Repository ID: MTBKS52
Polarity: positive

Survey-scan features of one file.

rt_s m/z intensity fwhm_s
384 659.112 2.2e1 3
385 177.056 6.1e1 4
385 1580.474 3.0e1 3
385 760.230 3.0e1 4
385 256.218 1.8e1 3
385 255.215 6.0e1 5
385 656.113 1.7e1 4
386 195.139 5.0e1 4
387 749.229 2.7e1 3
388 419.102 7.8e1 4
388 166.089 3.3e1 3
391 846.446 1.8e1 4
394 186.957 4.2e1 5
395 113.965 6.4e1 64
395 154.994 2.0e1 7
396 130.968 6.1e1 46
396 111.985 2.9e1 18
397 800.293 5.4e1 4
397 169.976 1.7e1 7
397 567.322 7.3e1 4
398 186.955 4.2e1 3
398 764.406 3.9e1 3
398 301.252 3.7e1 3
398 769.370 2.1e1 2
400 112.016 3.1e1 18
401 186.960 3.3e1 5
403 130.969 6.0e1 22
403 141.961 5.8e1 28
404 102.092 1.8e1 11
404 557.169 3.9e1 4
404 159.119 2.2e1 3
404 115.968 2.0e1 15
405 838.294 2.4e1 3
405 821.254 2.4e1 3
407 157.999 1.7e1 3
409 111.980 2.1e1 4
412 661.167 1.9e1 3
413 110.019 2.6e1 28
414 115.969 1.9e1 4
417 112.017 3.7e1 24
418 285.173 2.9e1 3
418 115.965 2.1e1 7
419 128.953 6.3e1 63
419 186.961 4.1e1 5
419 273.180 2.0e1 4
420 291.200 1.8e1 6
420 130.966 5.5e1 4
420 631.151 3.0e1 3
421 557.164 5.3e1 2
421 498.155 3.6e1 4
421 509.147 1.9e1 6
422 111.984 2.7e1 13
424 839.239 2.9e1 5
424 601.321 4.1e1 4
425 715.074 3.7e1 2
426 169.980 1.7e1 7
427 115.968 1.8e1 8
428 301.070 5.9e1 3
429 621.437 5.5e1 4
429 692.364 3.8e1 3
429 603.426 8.3e1 3
429 374.293 7.3e1 4
429 487.349 7.3e1 4
429 360.281 6.0e1 6
429 267.071 5.9e1 3
429 235.172 5.5e1 5
429 594.293 4.7e1 3
429 295.217 2.8e1 4
429 424.155 2.1e1 4
429 657.469 1.7e1 2
430 213.151 7.6e1 5
430 177.127 7.3e1 3
430 360.274 7.0e1 5
430 159.119 6.9e1 3
430 133.102 5.8e1 3
430 1091.506 5.7e1 3
430 135.117 4.6e1 4
430 719.373 3.1e1 3
430 1095.513 1.8e1 3
430 167.143 3.2e1 4
430 107.087 2.0e1 5
432 557.169 6.4e1 3
433 675.237 2.7e1 2
433 315.235 2.2e1 4
433 169.979 1.8e1 6
434 128.952 6.0e1 15
434 297.223 4.0e1 4
436 130.966 6.9e1 5
436 241.883 1.8e1 7
438 130.968 6.4e1 28
439 111.981 1.9e1 8
439 158.005 1.9e1 4
440 159.963 2.0e1 4
443 186.957 4.9e1 21
444 401.182 2.5e1 5
444 231.047 1.8e1 4
445 158.003 2.0e1 11
446 110.018 2.9e1 9
448 599.190 2.3e1 4
449 159.964 1.7e1 7
449 128.955 6.4e1 4
449 141.960 6.1e1 14
451 211.136 3.8e1 3
451 105.071 1.7e1 4
452 283.064 5.9e1 4
452 123.119 2.5e1 4
452 141.962 4.9e1 7
452 100.510 1.8e1 17
453 169.986 1.7e1 4
453 613.308 5.4e1 3
454 525.137 1.9e1 4
455 133.102 5.9e1 5
455 151.113 5.3e1 5
455 167.146 3.0e1 7
455 599.194 2.4e1 4
456 376.307 7.0e1 5
456 369.195 6.1e1 5
456 1097.558 6.1e1 3
456 135.118 5.2e1 5
456 313.239 4.8e1 2
456 167.142 4.3e1 4
456 596.311 4.1e1 4
456 1045.650 3.6e1 3
456 348.278 7.4e1 4
456 196.144 7.0e1 4
456 481.314 5.5e1 5
456 607.469 5.0e1 4
456 367.161 4.1e1 6
456 257.227 2.8e1 4
457 301.257 4.2e1 4
458 165.131 5.7e1 6
458 323.088 4.0e1 3
458 147.114 3.4e1 5
459 130.971 5.0e1 7
459 182.985 1.8e1 4
460 141.963 5.7e1 5
460 600.306 2.9e1 4
460 598.316 5.7e1 5
460 599.322 5.5e1 4
461 121.101 5.3e1 6
461 107.085 2.7e1 4
461 137.098 1.9e1 3
462 452.226 7.3e1 5
462 105.071 6.1e1 4
462 215.165 4.1e1 4
462 753.319 3.5e1 4
462 488.250 3.2e1 4
462 109.103 2.4e1 7
462 141.094 2.2e1 3
462 113.098 2.0e1 4
462 135.117 7.2e1 4
462 237.147 6.6e1 3
462 752.317 4.1e1 4
462 536.157 3.6e1 3
462 467.265 2.4e1 3
462 754.309 2.2e1 4
462 277.084 1.7e1 5
463 133.104 7.9e1 4
463 123.082 3.2e1 5
463 1461.968 2.0e1 5
463 149.137 1.7e1 4
464 141.959 4.9e1 4
465 111.984 2.1e1 8
466 100.505 1.7e1 5
467 113.968 6.0e1 5
467 139.992 1.8e1 4
469 130.967 5.3e1 7
469 110.019 2.7e1 10
470 115.967 3.5e1 2
470 182.986 1.8e1 7
471 158.004 1.9e1 15
472 112.020 3.4e1 6
473 169.982 1.7e1 6
474 186.961 4.0e1 14
475 487.268 2.9e1 3
475 680.276 5.8e1 4
475 682.269 4.5e1 5
475 576.210 2.9e1 3
475 617.242 2.4e1 3
476 113.965 8.1e1 91
476 679.258 4.9e1 3
476 683.288 2.6e1 6
476 275.207 2.6e1 3
477 641.253 4.4e1 7
477 1222.561 4.2e1 4
477 566.320 2.7e1 5
477 249.058 2.7e1 4
477 620.237 2.5e1 5
477 1186.686 2.5e1 5
477 293.217 1.9e1 5
477 532.294 5.8e1 6
478 485.290 5.1e1 5
478 299.239 6.8e1 4
478 511.284 3.3e1 3
479 529.275 4.2e1 4
479 636.234 5.4e1 5
480 112.958 1.8e1 6
482 111.982 3.0e1 9
484 602.348 1.9e1 5
485 186.958 4.6e1 9
